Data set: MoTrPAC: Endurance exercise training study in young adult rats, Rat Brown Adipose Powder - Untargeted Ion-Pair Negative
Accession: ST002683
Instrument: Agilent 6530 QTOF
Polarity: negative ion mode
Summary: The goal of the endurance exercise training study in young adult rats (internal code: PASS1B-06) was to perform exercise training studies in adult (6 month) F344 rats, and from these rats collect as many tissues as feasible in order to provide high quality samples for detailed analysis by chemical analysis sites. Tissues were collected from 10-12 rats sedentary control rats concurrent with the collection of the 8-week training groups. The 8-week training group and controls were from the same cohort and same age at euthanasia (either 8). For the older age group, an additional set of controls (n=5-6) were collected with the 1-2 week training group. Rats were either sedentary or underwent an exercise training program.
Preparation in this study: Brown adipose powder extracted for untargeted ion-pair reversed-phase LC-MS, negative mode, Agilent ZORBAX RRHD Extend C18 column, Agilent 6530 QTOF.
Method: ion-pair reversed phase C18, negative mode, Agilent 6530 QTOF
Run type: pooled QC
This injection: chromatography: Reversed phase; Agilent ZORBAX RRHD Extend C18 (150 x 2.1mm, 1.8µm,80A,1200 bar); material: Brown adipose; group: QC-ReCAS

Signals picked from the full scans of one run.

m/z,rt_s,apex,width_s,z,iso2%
530.911,9,1.8e3,6,-,-
119.036,18,4.1e3,6,-,-
316.153,19,3.2e3,4,-,-
155.073,19,2.3e3,6,-,-
530.923,19,1.8e3,6,-,-
358.966,22,2.0e3,20,-,-
700.924,22,1.9e3,49,-,-
528.904,24,2.3e3,45,-,-
530.913,26,2.0e3,15,-,-
562.979,29,2.5e3,19,-,-
656.948,29,2.4e3,30,-,-
450.923,30,2.7e3,21,-,-
594.929,30,2.3e3,14,-,-
399.984,31,1.8e3,39,-,-
554.881,34,2.3e3,31,-,-
552.887,35,3.2e3,36,-,-
652.914,36,2.1e3,18,-,-
456.931,36,1.9e3,42,-,-
452.921,37,2.7e3,18,-,-
536.916,37,2.6e3,19,-,-
176.989,38,3.4e3,39,-,-
616.935,38,2.6e3,8,-,-
562.976,38,2.2e3,11,-,-
628.874,38,1.9e3,25,-,-
544.998,38,1.8e3,12,-,-
634.933,38,1.8e3,9,-,-
100.934,39,2.1e3,29,-,-
698.932,40,2.0e3,5,-,-
450.919,43,2.5e3,46,-,-
212.921,43,1.8e3,9,-,-
394.962,44,3.2e3,52,-,-
540.971,44,3.1e3,42,-,-
370.914,45,2.2e3,10,-,-
694.906,45,2.2e3,32,1,-
614.918,45,2.1e3,32,-,-
452.916,47,2.9e3,20,-,-
658.935,47,2.5e3,15,-,-
610.904,47,2.5e3,13,-,-
640.952,49,2.0e3,14,-,-
464.986,50,1.9e3,45,-,-
358.965,52,2.1e3,25,-,-
458.971,52,2.1e3,30,-,-
698.931,54,2.0e3,13,-,-
117.929,55,2.5e3,10,-,-
370.917,56,2.5e3,13,-,-
410.938,57,2.6e3,12,-,-
368.154,57,1.8e3,18,-,-
536.916,58,2.1e3,15,-,-
202.026,61,4.3e3,3,-,-
939.018,62,7.8e3,4,-,-
726.981,62,7.4e3,5,-,-
619.008,62,7.3e3,3,-,-
986.959,62,7.3e3,4,1,-
1134.980,62,7.1e3,7,-,-
677.026,62,7.0e3,4,-,-
1150.962,62,6.9e3,4,-,-
1068.964,62,6.7e3,6,-,-
750.979,62,6.7e3,5,-,-
1021.012,62,6.6e3,4,-,-
841.028,62,6.3e3,4,-,-
1070.955,62,5.8e3,4,-,-
478.976,62,5.8e3,6,-,-
1054.973,62,5.7e3,4,-,-
906.955,62,5.6e3,4,-,-
1103.003,62,5.6e3,5,-,-
579.054,62,5.6e3,4,-,-
722.931,62,5.5e3,6,-,-
743.054,62,5.2e3,4,-,-
415.049,62,5.2e3,4,-,-
628.999,62,5.0e3,7,-,-
1176.967,62,4.8e3,8,-,-
1152.954,62,4.8e3,4,-,-
874.007,62,4.7e3,4,-,-
889.981,62,4.2e3,4,-,-
464.004,62,4.2e3,5,-,-
824.958,62,4.0e3,5,-,-
947.004,62,3.9e3,4,-,-
1104.968,62,3.8e3,4,-,-
1154.968,62,3.8e3,5,-,-
1168.949,62,3.0e3,8,-,-
995.976,63,6.7e3,4,-,-
904.956,63,6.4e3,6,-,-
560.976,63,6.2e3,5,-,-
804.931,63,5.7e3,6,-,-
1190.487,63,4.5e3,6,-,-
1141.487,63,3.9e3,8,-,-
984.912,63,3.6e3,5,-,-
658.950,63,3.5e3,6,-,-
602.955,63,2.5e3,9,-,-
943.982,64,5.6e3,6,-,-
668.979,64,4.4e3,6,-,-
1108.489,64,4.3e3,6,-,-
487.996,64,3.3e3,5,-,-
1147.933,65,3.9e3,7,-,-
1138.884,66,8.0e3,6,-,-
1093.964,66,7.5e3,9,-,-
1057.948,66,6.8e3,6,-,-
1091.464,66,6.3e3,7,1,-
712.898,66,5.1e3,5,-,-
1191.946,66,4.7e3,5,-,-
1095.040,66,4.1e3,4,-,-
1125.482,66,4.0e3,4,-,-
1025.065,66,3.9e3,5,-,-
684.953,66,3.3e3,6,-,-
1161.063,66,3.0e3,4,-,-
892.879,66,2.8e3,4,-,-
419.975,67,7.9e3,4,-,-
1011.967,67,7.5e3,4,-,-
227.099,67,7.3e3,10,-,-
473.107,67,6.9e3,4,-,-
878.900,67,6.8e3,5,-,-
751.062,67,6.7e3,4,-,-
915.065,67,6.3e3,4,-,-
1165.475,67,6.2e3,7,2,-
1027.938,67,5.5e3,5,1,-
849.038,67,5.2e3,4,-,-
1034.486,67,5.0e3,7,-,-
861.064,67,4.7e3,5,-,-
1174.465,67,4.7e3,7,-,-
943.067,67,4.5e3,4,-,-
1084.475,67,4.4e3,7,-,-
1107.440,67,3.7e3,5,-,-
877.907,67,3.1e3,4,-,-
913.989,68,7.6e3,5,-,-
391.104,68,6.7e3,4,-,-
555.110,68,6.0e3,4,-,-
489.081,68,5.5e3,4,-,-
719.114,68,3.7e3,4,-,-
517.086,68,2.9e3,5,-,-
1149.001,69,8.1e3,4,-,-
1149.987,69,5.7e3,8,-,-
602.029,69,4.1e3,7,-,-
1029.015,69,3.8e3,7,-,-
255.106,69,3.2e3,6,-,-
431.030,69,2.3e3,5,-,-
677.035,70,7.9e3,5,-,-
804.943,70,7.9e3,5,-,-
701.016,70,7.8e3,4,-,-
806.990,70,7.8e3,6,-,-
627.012,70,7.8e3,6,-,-
642.987,70,7.2e3,6,-,-
537.013,70,6.8e3,5,-,-
373.008,70,6.7e3,5,-,-
595.034,70,6.5e3,6,-,-
545.011,70,6.3e3,7,-,-
1051.968,70,5.1e3,5,-,-
415.056,70,4.9e3,5,-,-
560.986,70,4.7e3,7,-,-
822.963,70,4.6e3,6,-,-
986.971,70,4.4e3,5,-,-
740.965,70,4.2e3,6,-,-
513.032,70,4.2e3,6,-,-
996.989,70,4.1e3,5,-,-
1194.977,70,3.6e3,7,-,-
658.963,70,3.4e3,7,-,-
333.053,70,3.2e3,5,-,-
478.984,72,7.7e3,7,-,-
154.062,72,4.5e3,6,-,-
169.047,72,3.4e3,12,-,-
284.099,74,5.9e3,6,-,-
254.089,74,4.4e3,3,-,-
268.104,74,2.7e3,7,-,-
133.042,74,2.4e3,3,-,-
107.046,74,2.4e3,3,-,-
471.152,75,5.7e3,3,-,-
573.220,75,5.4e3,4,-,-
150.079,75,4.9e3,8,-,-
667.230,75,4.0e3,3,-,-
721.180,76,5.7e3,4,-,-
971.209,76,4.8e3,4,-,-
528.106,76,4.6e3,4,-,-
508.127,76,4.4e3,5,-,-
846.195,76,4.4e3,3,1,-
903.150,76,3.5e3,4,-,-
339.064,76,3.5e3,6,-,-
1028.162,76,3.0e3,4,1,-
365.115,76,2.3e3,7,-,-
374.037,77,7.9e3,4,-,-
714.107,77,7.5e3,4,-,-
521.033,77,7.5e3,5,-,-
991.174,77,7.4e3,4,-,-
964.136,77,6.9e3,4,-,-
873.233,77,5.5e3,3,-,-
771.063,77,5.0e3,4,-,-
1089.151,77,4.9e3,4,-,-
896.076,77,3.8e3,4,-,-
646.047,77,3.8e3,4,-,-
998.245,77,3.6e3,4,-,-
432.128,77,3.4e3,6,-,-
748.214,77,2.9e3,4,-,-
1124.256,77,2.6e3,4,-,-
1015.253,77,2.6e3,4,-,-
1009.180,77,2.4e3,4,-,-
1134.194,77,2.4e3,4,-,-
411.985,77,2.3e3,5,-,-
1153.177,77,2.2e3,4,-,-
375.154,77,2.1e3,6,-,-
716.105,77,2.1e3,3,-,-
537.002,77,1.9e3,4,-,-
591.092,77,1.8e3,4,-,-
753.073,77,1.8e3,4,-,-
777.115,78,2.1e3,4,-,-
661.102,78,1.8e3,4,-,-
1051.945,79,6.8e3,4,1,-
304.071,79,6.7e3,6,-,-
380.093,79,6.7e3,4,-,-
108.014,79,4.9e3,7,-,-
131.083,79,3.6e3,6,-,-
622.183,79,3.4e3,4,-,-
127.052,79,3.2e3,7,-,-
652.101,79,2.9e3,4,-,-
122.065,79,2.4e3,6,-,-
769.279,79,2.4e3,4,-,-
63.964,79,2.0e3,6,-,-
431.190,79,1.9e3,5,-,-
174.089,80,7.9e3,5,-,-
286.061,80,7.1e3,5,1,-
89.026,80,6.8e3,8,-,-
466.125,80,6.2e3,8,-,-
547.170,80,6.0e3,3,-,-
427.128,80,5.5e3,4,-,-
101.026,80,3.8e3,7,-,-
628.175,80,3.3e3,4,-,-
113.026,80,3.0e3,8,-,-
768.262,80,2.9e3,5,-,-
397.117,80,2.5e3,4,-,-
71.015,80,2.3e3,7,-,-
354.153,80,1.9e3,6,-,-
277.060,81,6.1e3,4,-,-
452.139,81,5.2e3,4,-,-
157.038,81,4.9e3,5,-,-
161.046,81,3.1e3,15,-,-
327.127,81,2.7e3,5,-,-
345.099,81,2.3e3,4,-,-
634.233,81,2.2e3,4,-,-
294.121,82,5.4e3,4,-,-
411.096,82,4.3e3,6,-,-
283.114,82,4.0e3,5,-,-
267.109,82,2.1e3,4,-,-
341.110,84,7.6e3,5,-,-
401.131,84,4.1e3,5,-,-
353.158,84,2.5e3,5,-,-
168.044,85,5.1e3,15,-,-
280.142,85,5.0e3,4,-,-
482.128,85,2.7e3,4,-,-
297.139,85,1.9e3,7,-,-
464.097,86,6.6e3,4,-,-
173.011,86,6.2e3,10,-,-
281.032,86,5.5e3,5,-,-
112.988,86,4.7e3,9,-,-
605.115,86,4.6e3,4,-,-
243.066,86,4.0e3,5,-,-
299.138,86,3.9e3,7,-,-
359.157,86,3.8e3,3,-,-
314.027,86,3.5e3,13,-,-
768.115,86,3.5e3,6,-,-
301.152,86,3.3e3,9,-,-
790.098,86,3.0e3,4,-,-
143.000,86,2.8e3,5,-,-
607.038,86,2.7e3,4,-,-
649.080,86,2.6e3,8,-,-
585.052,86,2.5e3,4,-,-
360.074,86,2.5e3,11,-,-
436.059,86,2.3e3,11,-,-
643.063,86,2.0e3,14,-,-
669.143,86,1.9e3,14,-,-
812.078,86,1.8e3,15,-,-
320.075,87,6.0e3,7,-,-
130.945,87,5.3e3,8,-,-
255.133,87,5.2e3,7,-,-
61.990,87,4.9e3,9,-,-
292.034,87,4.6e3,11,-,-
214.182,87,4.3e3,9,-,-
413.122,87,4.2e3,6,-,-
331.119,87,4.1e3,7,-,-
99.010,87,4.1e3,7,-,-
355.060,87,4.1e3,11,-,-
374.038,87,3.8e3,9,-,-
284.092,87,3.7e3,5,-,-
349.092,87,3.1e3,6,-,-
412.117,87,3.0e3,5,-,-
232.013,87,3.0e3,11,-,-
611.143,87,2.7e3,7,-,-
418.138,87,2.6e3,7,-,-
119.036,87,2.6e3,17,-,-
260.150,87,2.6e3,7,-,-
431.095,87,2.6e3,7,-,-
313.011,87,2.6e3,7,-,-
336.136,87,2.3e3,9,-,-
423.152,87,2.2e3,6,-,-
367.101,87,2.2e3,4,-,-
436.109,87,2.1e3,9,-,-
488.153,87,1.9e3,4,-,-
198.075,88,6.8e3,9,-,-
459.046,88,3.7e3,12,-,-
361.079,88,3.7e3,10,-,-
226.084,88,3.5e3,5,-,-
442.074,88,3.4e3,6,-,-
129.020,88,3.0e3,9,-,-
132.924,88,2.8e3,12,-,-
494.121,88,2.7e3,5,-,-
203.092,88,2.6e3,6,-,-
377.044,88,2.5e3,11,-,-
343.164,88,2.4e3,4,-,-
458.041,88,2.3e3,12,-,-
111.010,88,2.3e3,6,-,-
346.057,88,2.2e3,14,-,-
417.132,88,1.9e3,6,-,-
362.081,88,1.9e3,8,-,-
356.065,89,6.0e3,9,-,-
287.008,89,3.6e3,21,-,-
611.146,89,2.1e3,11,-,-
294.031,89,2.0e3,9,-,-
513.097,89,2.0e3,8,-,-
495.123,89,1.9e3,7,-,-
304.071,89,1.9e3,17,-,-
438.068,90,2.7e3,9,-,-
377.040,90,2.6e3,9,-,-
437.063,90,2.3e3,12,-,-
456.039,91,2.9e3,12,1,-
383.058,91,2.3e3,9,-,-
215.033,92,2.0e3,11,-,-
222.015,94,6.1e3,22,-,-
278.982,95,1.9e3,25,-,-
413.941,96,2.2e3,12,-,-
274.021,96,1.9e3,9,-,-
627.096,97,3.5e3,8,-,-
607.032,97,3.1e3,9,-,-
644.984,97,1.9e3,20,-,-
629.014,97,1.9e3,10,-,-
444.033,98,7.2e3,9,1,-
281.031,98,5.4e3,9,-,-
255.953,98,3.5e3,14,-,-
239.939,98,3.3e3,9,-,-
385.016,98,3.0e3,12,-,-
623.000,98,2.9e3,9,-,-
585.049,98,2.5e3,8,-,-
785.997,98,2.1e3,6,-,-
402.941,98,2.1e3,7,-,-
748.050,98,1.9e3,8,-,-
400.981,99,5.2e3,16,-,-
466.014,99,4.5e3,9,-,-
379.000,99,4.2e3,11,1,-
459.999,99,3.9e3,7,-,-
542.002,99,2.5e3,9,1,-
318.981,99,2.4e3,18,-,-
383.097,99,2.3e3,6,-,-
764.020,99,2.1e3,9,-,-
601.017,99,2.1e3,10,-,-
481.986,99,2.1e3,18,-,-
461.002,99,2.0e3,11,-,-
927.018,99,1.9e3,7,-,-
337.957,100,5.0e3,10,-,-
422.965,100,4.0e3,7,-,-
477.971,100,2.8e3,16,-,-
495.946,101,3.4e3,15,-,-
339.951,101,2.6e3,9,-,-
286.981,101,2.1e3,12,-,-
401.986,102,5.8e3,20,-,-
298.002,102,4.0e3,15,-,-
419.960,102,2.9e3,12,-,-
501.963,102,2.3e3,18,-,-
326.002,103,3.8e3,25,-,-
483.989,103,3.3e3,19,-,-
395.970,103,3.0e3,11,-,-
390.969,103,2.6e3,7,-,-
269.009,103,2.4e3,8,-,-
243.064,104,2.8e3,4,-,-
583.963,104,2.4e3,16,-,-
193.024,104,2.1e3,8,-,-
308.966,104,2.0e3,6,-,-
195.999,105,3.2e3,5,-,-
311.046,106,3.8e3,9,-,-
393.050,106,2.8e3,9,-,-
282.053,106,2.7e3,5,-,-
469.031,107,2.6e3,25,-,-
328.108,108,7.5e3,9,1,-
324.006,108,5.5e3,10,1,-
395.061,108,4.5e3,7,-,-
546.025,108,2.9e3,8,-,-
263.986,108,2.9e3,7,-,-
490.008,108,2.8e3,12,-,-
415.033,108,2.1e3,5,-,-
572.013,108,2.0e3,8,-,-
453.028,108,1.9e3,8,-,-
517.963,108,1.8e3,7,-,-
575.950,108,1.8e3,16,-,-
319.077,109,5.3e3,7,-,-
477.066,109,4.5e3,8,-,-
552.041,109,4.3e3,10,-,-
233.021,109,3.9e3,9,-,-
295.041,109,3.7e3,5,-,-
375.135,109,3.5e3,7,-,-
497.036,109,2.5e3,7,-,-
430.023,109,2.4e3,9,-,-
665.972,109,2.2e3,9,1,-
659.040,109,2.0e3,6,-,-
594.029,109,1.8e3,8,-,-
470.040,110,6.9e3,10,1,-
406.009,110,5.5e3,9,-,-
